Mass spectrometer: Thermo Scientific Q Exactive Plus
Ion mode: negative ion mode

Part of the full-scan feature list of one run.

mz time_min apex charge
389.1242 11.44 1.5e5 -
515.2680 11.44 1.5e5 -
343.1187 11.44 1.2e5 -
299.1864 11.44 9.1e4 -
239.0926 11.45 9.7e5 1
445.1140 11.45 7.5e5 1
497.3486 11.45 6.3e5 1
609.3291 11.45 3.6e5 1
803.4946 11.45 2.3e5 1
323.1843 11.45 2.2e5 1
607.3139 11.45 1.1e5 1
257.0821 11.45 1.1e5 -
515.3048 11.46 1.6e5 -
471.2419 11.46 1.5e5 1
401.2181 11.46 1.5e5 1
484.2456 11.46 1.4e5 1
589.2188 11.46 9.0e4 1
287.1502 11.46 9.0e4 -
251.1266 11.48 3.6e5 1
553.3205 11.48 1.4e5 -
557.2789 11.48 8.9e4 -
451.2702 11.49 2.9e5 -
563.2683 11.50 9.7e4 1
483.2060 11.51 2.1e5 1
529.2842 11.52 1.9e5 1
567.2998 11.52 1.5e5 1
611.3449 11.52 1.2e5 1
552.1362 11.52 1.1e5 1
343.2127 11.52 8.6e4 1
489.1404 11.53 3.9e5 1
572.3259 11.53 2.6e5 1
473.3269 11.53 1.2e5 -
349.2023 11.53 9.9e4 -
309.1709 11.53 8.8e4 -
527.2264 11.54 6.7e5 1
544.2553 11.54 5.9e5 1
919.5382 11.54 4.2e5 1
464.3015 11.54 4.0e5 1
498.2898 11.54 2.6e5 1
497.3123 11.54 2.5e5 1
301.1559 11.54 2.4e5 1
495.2158 11.54 2.1e5 1
559.1633 11.54 1.4e5 1
544.2179 11.54 1.3e5 1
566.2373 11.54 1.2e5 1
403.2493 11.54 1.1e5 -
209.0610 11.54 9.6e4 -
425.2007 11.55 2.5e5 1
643.3349 11.55 2.0e5 1
440.2114 11.55 1.5e5 1
357.1743 11.55 1.4e5 -
605.2984 11.55 1.1e5 1
627.3397 11.55 1.0e5 -
503.3382 11.56 2.3e5 1
448.3072 11.56 1.8e5 1
549.3439 11.56 1.6e5 1
503.2291 11.56 1.3e5 -
457.2233 11.56 1.3e5 -
607.3143 11.56 9.1e4 -
399.2213 11.57 1.5e5 1
537.2144 11.57 1.2e5 -
539.3051 11.58 4.7e5 1
459.0937 11.58 3.3e5 1
452.3020 11.59 3.6e5 1
533.1667 11.59 2.8e5 1
495.3329 11.59 2.7e5 1
503.1198 11.59 1.9e5 1
287.2230 11.60 3.2e5 1
625.3063 11.60 2.6e5 1
511.2737 11.60 2.1e5 1
591.2350 11.60 2.0e5 1
593.2509 11.60 1.9e5 1
520.3282 11.60 1.1e5 -
575.3260 11.60 9.8e4 1
551.3050 11.61 3.1e5 1
473.3270 11.61 1.6e5 1
479.3013 11.61 1.3e5 1
523.3279 11.61 9.6e4 1
593.1510 11.61 8.7e4 -
549.1253 11.61 8.5e4 -
497.3485 11.62 6.6e5 1
301.1560 11.62 2.4e5 -
214.8801 11.64 3.3e5 -
577.1927 11.64 2.9e5 1
493.2242 11.64 2.0e5 -
343.0458 11.64 1.1e5 -
462.2167 11.64 8.5e4 -
475.2675 11.64 1.0e6 1
492.2964 11.64 7.0e5 1
470.2756 11.64 7.0e5 1
487.2007 11.64 6.5e5 1
427.2157 11.64 5.0e5 1
879.5803 11.64 4.5e5 -
443.2565 11.64 2.8e5 -
553.2106 11.64 2.5e5 -
545.2786 11.64 1.9e5 1
507.2046 11.64 1.4e5 -
357.0980 11.64 1.1e5 -
492.2584 11.64 1.1e5 -
543.2554 11.64 8.5e4 -
571.2945 11.66 4.2e5 1
867.5763 11.66 4.1e5 1
344.1537 11.66 3.8e5 1
547.1453 11.66 2.1e5 1
419.2077 11.66 1.8e5 1
497.2942 11.66 1.8e5 1
97.4395 11.66 1.1e5 -
239.1290 11.66 9.0e4 -
724.3921 11.66 9.0e4 -
359.1898 11.67 5.9e5 1
405.2645 11.67 4.1e5 1
621.2188 11.67 2.8e5 1
415.2343 11.67 2.1e5 1
307.1189 11.67 1.1e5 -
637.1767 11.67 8.3e4 -
515.2285 11.68 9.4e5 1
423.2754 11.68 5.6e5 1
505.2445 11.68 5.3e5 1
503.2289 11.68 3.3e5 1
457.2231 11.68 1.9e5 1
597.2733 11.68 9.4e4 -
577.1734 11.68 9.1e4 -
542.2229 11.68 8.7e4 -
469.2797 11.68 8.4e4 -
306.1745 11.69 8.2e5 1
465.3219 11.69 4.6e5 1
559.1633 11.69 4.2e5 1
495.2158 11.69 3.6e5 1
544.2171 11.69 3.5e5 1
573.2322 11.69 2.0e5 -
665.2449 11.69 1.9e5 1
566.2374 11.69 1.7e5 1
605.1686 11.69 1.3e5 1
421.1322 11.69 1.1e5 -
114.8110 11.69 9.4e4 -
600.1672 11.69 9.0e4 -
518.2220 11.69 8.5e4 -
711.2504 11.71 1.0e6 1
515.3048 11.71 6.8e5 1
439.2703 11.71 3.4e5 1
591.1717 11.71 1.6e5 1
681.2039 11.71 9.0e4 -
243.0663 11.72 3.2e5 1
485.2214 11.72 3.0e5 1
709.2712 11.72 1.5e5 1
319.1915 11.72 9.1e4 -
377.2004 11.72 8.2e4 -
116.9285 11.73 7.5e5 -
497.3121 11.73 1.6e5 -
216.8770 11.73 9.0e4 -
755.2984 11.74 8.5e5 1
497.3485 11.74 5.5e5 1
101.9808 11.74 3.0e5 -
529.2842 11.74 2.1e5 1
635.1979 11.74 1.7e5 1
753.3187 11.74 1.3e5 -
185.9497 11.74 1.2e5 -
725.2296 11.74 9.3e4 -
455.2075 11.75 4.6e5 1
399.2209 11.75 4.5e5 1
603.2347 11.75 2.1e5 1
487.2368 11.75 2.0e5 -
207.9186 11.75 9.7e4 -
258.9159 11.75 9.7e4 -
799.3257 11.76 6.8e5 1
569.3707 11.76 1.8e5 -
525.2530 11.76 1.3e5 -
301.1656 11.76 1.1e5 -
221.0820 11.76 9.9e4 -
843.3775 11.77 4.8e5 1
865.5592 11.77 4.3e5 1
341.1970 11.77 2.4e5 1
565.2837 11.77 2.4e5 -
855.6476 11.77 1.6e5 -
311.1866 11.77 1.6e5 -
679.2234 11.77 1.5e5 -
869.6285 11.77 1.4e5 -
285.1129 11.77 1.2e5 -
360.1845 11.77 1.2e5 -
90.2846 11.78 9.2e5 -
490.2428 11.78 6.6e5 1
505.1895 11.78 6.6e5 1
343.2125 11.78 4.3e5 1
97.4394 11.78 4.1e5 -
289.0705 11.78 3.3e5 -
90.2830 11.78 3.3e5 -
84.0090 11.78 3.1e5 -
515.2690 11.78 3.0e5 -
101.3174 11.78 2.4e5 -
581.2786 11.78 2.4e5 1
573.2227 11.78 2.0e5 -
112.8188 11.78 1.9e5 -
406.2451 11.78 1.8e5 -
573.3099 11.78 1.6e5 1
84.0076 11.78 1.6e5 -
469.3168 11.78 1.4e5 -
495.2962 11.78 1.4e5 -
369.2279 11.78 1.3e5 -
413.1636 11.78 1.3e5 -
723.2501 11.78 1.2e5 -
467.2111 11.78 1.2e5 -
546.1919 11.78 1.1e5 -
553.1945 11.78 1.1e5 -
463.2232 11.78 1.0e5 -
455.2651 11.78 9.5e4 -
461.2908 11.78 8.5e4 -
469.2798 11.78 8.0e4 -
887.4060 11.80 3.3e5 1
327.2175 11.80 3.1e5 -
512.2628 11.80 1.8e5 1
311.2228 11.80 1.6e5 -
557.3148 11.80 1.4e5 -
439.2325 11.80 9.9e4 -
556.3309 11.81 7.1e5 1
931.4350 11.81 3.4e5 1
767.2983 11.81 1.0e5 1
411.2392 11.81 9.6e4 -
809.5437 11.82 3.7e5 1
551.1952 11.82 3.4e5 1
1019.4731 11.82 3.1e5 1
454.2268 11.82 2.8e5 -
975.4452 11.82 2.6e5 1
501.3227 11.82 1.6e5 -
811.3258 11.82 1.3e5 -
527.2689 11.82 1.3e5 1
488.2650 11.82 1.2e5 -
141.8680 11.82 1.0e5 -
541.2403 11.82 9.2e4 -
361.2052 11.82 8.3e4 -
277.1446 11.82 8.1e4 -
454.2898 11.84 9.2e5 1
189.8581 11.84 4.1e5 -
162.8391 11.84 3.3e5 -
241.1446 11.84 3.2e5 -
605.2504 11.84 3.2e5 1
1063.5009 11.84 2.4e5 1
1107.5077 11.84 2.1e5 1
570.3429 11.84 1.9e5 1
399.1486 11.84 1.8e5 -
511.2735 11.84 1.7e5 -
441.2858 11.84 1.5e5 -
523.3094 11.84 1.5e5 -
609.3288 11.84 1.3e5 -
197.8080 11.84 1.3e5 -
164.8361 11.84 1.1e5 -
593.3345 11.84 1.0e5 -
195.8109 11.84 1.0e5 -
381.1721 11.84 1.0e5 -
629.2616 11.84 9.4e4 -
285.2072 11.84 9.0e4 -
475.2690 11.84 8.8e4 -
315.0638 11.85 5.0e5 -
483.3326 11.85 3.8e5 -
473.2221 11.85 3.0e5 -
1151.5350 11.85 1.6e5 1
380.1903 11.85 9.7e4 1
400.0804 11.85 9.0e4 -
899.4068 11.85 7.9e4 -
165.0557 11.87 4.7e5 1
283.0976 11.87 2.0e5 -
398.1245 11.87 1.7e5 -
575.2399 11.87 1.5e5 1
376.1039 11.87 1.2e5 -
149.0606 11.87 1.1e5 -
1195.5627 11.87 1.0e5 1
487.3431 11.87 8.1e4 -
535.2737 11.88 1.0e5 1
464.2189 11.89 4.8e5 1
418.2136 11.89 2.0e5 -
603.2350 11.89 1.3e5 1
452.3228 11.90 1.0e6 1
397.2055 11.90 4.3e5 1
559.3309 11.90 3.7e5 1
517.3171 11.90 2.5e5 1
599.2511 11.90 1.4e5 -
473.1090 11.90 1.0e5 -
301.1196 11.90 8.8e4 -
553.3206 11.91 8.6e5 1
318.1745 11.91 6.3e5 1
611.3447 11.91 3.1e5 1
290.1975 11.91 1.5e5 1
399.1848 11.91 1.4e5 1
327.2654 11.91 1.4e5 -
509.2217 11.91 9.4e4 -
597.2741 11.92 2.9e5 1
331.2492 11.92 9.8e4 -
358.1695 11.94 2.7e5 1
563.3222 11.94 1.3e5 1
511.2382 11.94 8.3e4 -
420.2292 11.95 1.0e6 1
471.2421 11.95 9.4e5 1
291.1604 11.95 6.3e5 1
299.1653 11.95 4.2e5 1
343.2126 11.95 2.4e5 1
565.3383 11.95 1.8e5 1
315.1814 11.97 7.7e5 1
549.3434 11.97 4.5e5 1
605.2504 11.97 3.6e5 1
160.8420 11.97 3.2e5 -
488.2166 11.97 1.3e5 -
157.8722 11.97 8.0e4 -
101.9808 11.97 6.1e5 -
387.2864 11.97 5.1e5 -
483.3327 11.97 3.7e5 1
124.0016 11.97 2.8e5 -
257.0821 11.97 2.8e5 -
503.3377 11.97 2.4e5 1
193.0870 11.97 2.3e5 -
379.2158 11.97 1.8e5 1
84.9907 11.97 1.7e5 -
349.2021 11.97 1.4e5 -
168.9868 11.97 1.4e5 -
129.9758 11.97 1.1e5 -
191.0076 11.97 1.1e5 -
521.3123 11.97 1.0e5 1
529.2837 11.97 9.5e4 -
417.1819 11.97 8.8e4 -
534.3438 11.97 8.7e4 1
84.0090 11.99 3.3e5 -
371.2439 11.99 2.1e5 1
563.2678 11.99 9.3e4 -
539.3048 11.99 8.8e4 1
475.2677 12.00 8.7e5 1
523.3099 12.00 8.1e5 1
492.2966 12.00 6.7e5 1
413.1639 12.00 6.7e5 1
470.2756 12.00 3.9e5 1
553.2108 12.00 3.0e5 1
531.2998 12.00 2.3e5 1
443.2563 12.00 1.5e5 -
451.2169 12.00 1.4e5 -
492.2586 12.00 1.2e5 -
543.2554 12.00 1.1e5 -
513.2893 12.01 8.5e5 -
187.8611 12.01 6.1e5 -
511.2738 12.01 5.4e5 1
294.6196 12.01 5.2e5 2
447.1344 12.01 4.5e5 1
461.2909 12.01 4.4e5 1
499.2372 12.01 1.8e5 -
535.2736 12.01 1.2e5 -
581.2787 12.01 1.1e5 1
499.2922 12.01 9.4e4 -
541.3204 12.01 9.4e4 -
573.2239 12.01 8.1e4 -
425.2008 12.03 1.9e5 -
393.2647 12.03 1.1e5 -
239.0599 12.04 3.5e5 -
378.2864 12.04 1.5e5 -
591.3188 12.04 1.2e5 -
557.2795 12.04 1.0e5 -
479.3015 12.04 8.8e4 -
255.1605 12.05 3.2e5 1
334.2601 12.05 3.0e5 -
520.3280 12.05 2.8e5 1
300.2546 12.05 1.2e5 -
265.1083 12.05 9.2e4 -
481.3172 12.06 2.5e5 1
449.3272 12.06 1.2e5 1
499.3102 12.08 4.3e5 -
243.1603 12.08 4.2e5 1
465.3222 12.08 3.9e5 1
354.2265 12.08 8.2e4 -
297.0985 12.08 4.9e5 -
382.1150 12.08 3.3e5 -
379.2161 12.08 2.5e5 1
421.9636 12.08 1.8e5 -
551.3212 12.08 1.4e5 -
423.9604 12.08 1.3e5 -
190.9286 12.09 9.2e5 -
522.3438 12.09 5.6e5 1
146.9387 12.09 5.3e5 -
500.3240 12.09 2.3e5 1
185.9496 12.09 1.5e5 -
258.9159 12.09 1.3e5 -
473.3042 12.09 1.1e5 -
537.2135 12.09 9.5e4 -
207.9187 12.09 9.5e4 -
509.2580 12.10 3.3e5 1
603.2350 12.10 2.0e5 1
397.2055 12.11 2.4e5 1
383.0712 12.11 1.7e5 -
259.1916 12.11 1.6e5 -
300.2004 12.11 1.4e5 1
192.9289 12.11 9.5e4 -
291.1604 12.13 5.7e5 1
435.2752 12.13 3.7e5 1
337.1659 12.13 2.7e5 -
435.2059 12.13 1.8e5 -
549.3436 12.13 1.3e5 -
311.1866 12.13 1.1e5 -
359.1478 12.13 8.1e4 -
497.3486 12.14 4.1e5 1
315.1815 12.14 1.8e5 -
451.2162 12.14 1.6e5 1
774.4673 12.14 1.4e5 1
483.2545 12.14 1.3e5 -
513.2530 12.14 8.5e4 -
463.3066 12.15 6.3e5 1
223.1341 12.15 3.6e5 -
